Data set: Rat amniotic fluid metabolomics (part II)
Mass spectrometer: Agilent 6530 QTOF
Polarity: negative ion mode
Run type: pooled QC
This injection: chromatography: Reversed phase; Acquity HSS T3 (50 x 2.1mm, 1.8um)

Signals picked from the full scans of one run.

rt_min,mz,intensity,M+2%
0.28,232.914,1.5e3,-
0.38,178.975,1.7e3,-
0.47,160.842,5.4e3,-
0.47,162.839,5.1e3,-
0.47,166.924,3.1e3,-
0.48,294.886,5.9e3,-
0.48,148.949,3.8e3,-
0.48,296.882,2.2e3,-
0.48,150.947,1.7e3,-
0.48,279.908,1.5e3,-
0.48,278.908,9.5e3,-
0.48,392.892,7.5e3,46
0.48,408.871,6.1e3,39
0.48,280.905,4.7e3,-
0.48,538.833,4.4e3,-
0.48,376.915,2.5e3,-
0.48,322.941,2.4e3,-
0.48,568.821,1.7e3,-
0.49,522.853,6.0e3,-
0.49,694.788,4.9e3,-
0.49,506.873,4.7e3,-
0.49,652.811,4.2e3,-
0.49,308.907,3.6e3,-
0.49,824.751,2.5e3,-
0.49,668.796,2.0e3,-
0.49,787.791,1.8e3,-
0.49,654.820,1.7e3,-
0.50,792.790,1.1e4,49
0.50,662.832,1.1e4,42
0.50,808.768,7.7e3,-
0.50,776.812,6.8e3,-
0.50,777.811,5.9e3,-
0.50,634.839,5.3e3,-
0.50,130.966,5.2e3,-
0.50,778.811,5.1e3,-
0.50,406.911,4.5e3,-
0.50,422.888,4.2e3,-
0.50,292.931,4.1e3,-
0.50,620.851,3.9e3,-
0.50,504.879,3.7e3,-
0.50,922.748,3.7e3,-
0.50,552.842,3.3e3,-
0.50,648.850,2.9e3,-
0.50,728.812,2.9e3,-
0.50,760.832,2.7e3,-
0.50,761.825,2.7e3,-
0.50,764.811,2.6e3,-
0.50,650.824,2.6e3,-
0.50,647.851,2.5e3,-
0.50,735.805,2.5e3,-
0.50,893.781,2.2e3,-
0.50,890.787,2.1e3,-
0.50,924.749,2.0e3,-
0.50,712.825,1.9e3,-
0.50,266.925,1.8e3,-
0.50,770.811,1.7e3,-
0.50,843.786,1.7e3,-
0.50,836.786,1.7e3,-
0.50,666.821,1.6e3,-
0.51,114.989,9.6e3,-
0.51,388.938,7.0e3,-
0.51,387.940,6.3e3,-
0.51,618.854,5.8e3,-
0.51,276.956,3.7e3,-
0.51,719.822,2.9e3,-
0.51,835.794,1.9e3,-
0.51,771.807,1.8e3,-
0.51,705.821,1.5e3,-
0.51,941.764,1.5e3,-
0.51,116.986,1.5e3,-
0.52,600.860,1.1e4,23
0.52,686.835,2.3e3,-
0.52,454.926,2.3e3,-
0.52,753.818,2.2e3,-
0.52,460.880,1.9e3,-
0.52,115.990,1.7e3,-
0.53,690.844,1.1e4,-
0.53,340.946,1.0e4,-
0.53,638.835,9.4e3,-
0.53,706.822,7.5e3,-
0.53,768.804,3.2e3,-
0.53,494.899,4.7e3,-
0.53,630.877,4.2e3,-
0.53,660.830,3.6e3,-
0.53,910.793,3.5e3,-
0.53,592.839,3.4e3,-
0.54,400.909,1.0e4,-
0.54,332.921,9.2e3,-
0.54,264.933,6.9e3,-
0.55,640.840,4.1e3,-
0.55,128.959,3.3e3,-
0.56,170.944,1.1e4,-
0.56,230.900,9.6e3,-
0.56,357.029,6.9e3,-
0.56,216.937,4.6e3,-
0.56,172.941,3.5e3,-
0.57,213.085,9.0e3,-
0.57,218.873,7.8e3,-
0.57,220.871,7.3e3,-
0.57,346.817,4.0e3,-
0.57,344.821,3.6e3,-
0.57,199.070,3.0e3,-
0.57,592.860,2.2e3,-
0.57,404.775,2.1e3,-
0.57,462.736,1.9e3,-
0.58,276.833,8.9e3,-
0.58,336.788,3.4e3,-
0.58,154.061,1.0e4,-
0.58,334.790,2.1e3,-
0.60,822.685,2.2e3,-
0.61,96.886,5.6e3,-
0.61,530.873,4.6e3,-
0.61,532.869,4.1e3,-
0.61,606.807,3.2e3,-
0.61,840.659,3.1e3,-
0.61,588.833,3.0e3,-
0.61,664.766,2.7e3,-
0.61,724.732,2.6e3,-
0.61,706.756,2.4e3,-
0.61,650.793,2.4e3,-
0.61,592.835,2.2e3,-
0.61,780.695,2.1e3,-
0.61,604.809,2.0e3,-
0.61,842.658,2.0e3,-
0.61,782.693,1.9e3,-
0.61,784.690,1.9e3,-
0.61,826.680,1.8e3,-
0.61,836.662,1.6e3,-
0.61,662.769,1.5e3,-
0.62,154.883,6.3e3,-
0.62,810.398,3.9e3,-
0.62,203.021,2.1e3,-
0.62,838.668,1.9e3,-
0.63,328.716,9.2e3,-
0.63,284.733,7.9e3,-
0.63,212.798,7.7e3,-
0.63,384.677,6.6e3,-
0.63,286.730,5.7e3,-
0.63,386.676,5.6e3,-
0.63,272.754,5.6e3,-
0.63,442.638,5.5e3,-
0.63,342.692,5.0e3,-
0.63,502.597,4.7e3,-
0.63,203.962,3.8e3,-
0.63,402.652,3.7e3,-
0.63,562.557,3.6e3,-
0.63,330.715,3.5e3,-
0.63,226.774,3.1e3,-
0.63,288.728,1.8e3,-
0.63,232.004,1.5e3,-
0.63,326.718,1.1e4,-
0.63,367.066,9.8e3,-
0.63,260.938,7.9e3,-
0.63,174.046,7.7e3,-
0.63,195.008,7.4e3,-
0.63,258.940,7.2e3,-
0.63,324.720,5.9e3,-
0.63,154.842,5.8e3,-
0.63,108.864,5.5e3,-
0.63,196.032,5.2e3,-
0.63,444.638,5.2e3,-
0.63,282.736,4.8e3,-
0.63,110.862,4.7e3,-
0.63,166.819,4.0e3,-
0.63,168.815,3.8e3,-
0.63,225.943,2.7e3,-
0.63,366.068,2.6e3,-
0.63,546.848,2.5e3,-
0.63,218.124,2.5e3,-
0.63,548.844,2.5e3,-
0.63,224.776,2.4e3,-
0.63,210.024,2.0e3,-
0.63,136.994,1.9e3,-
0.63,78.885,1.9e3,-
0.63,283.903,1.7e3,-
0.63,228.772,1.6e3,-
0.63,80.883,1.6e3,-
0.64,450.928,8.0e3,-
0.64,472.911,6.3e3,63
0.64,452.924,5.6e3,-
0.64,130.023,5.5e3,-
0.64,753.000,2.9e3,-
0.64,468.899,2.6e3,-
0.64,488.886,2.4e3,-
0.64,459.873,2.3e3,-
0.64,490.884,2.1e3,-
0.64,508.889,2.1e3,-
0.64,132.907,2.0e3,-
0.64,276.993,1.9e3,-
0.64,526.859,1.9e3,-
0.64,351.984,1.8e3,-
0.65,414.949,8.8e3,-
0.65,408.940,8.0e3,-
0.65,377.045,7.2e3,-
0.65,737.026,4.8e3,-
0.65,731.015,4.0e3,-
0.65,466.903,3.5e3,-
0.65,416.947,3.0e3,-
0.65,430.923,2.7e3,-
0.65,96.932,2.6e3,-
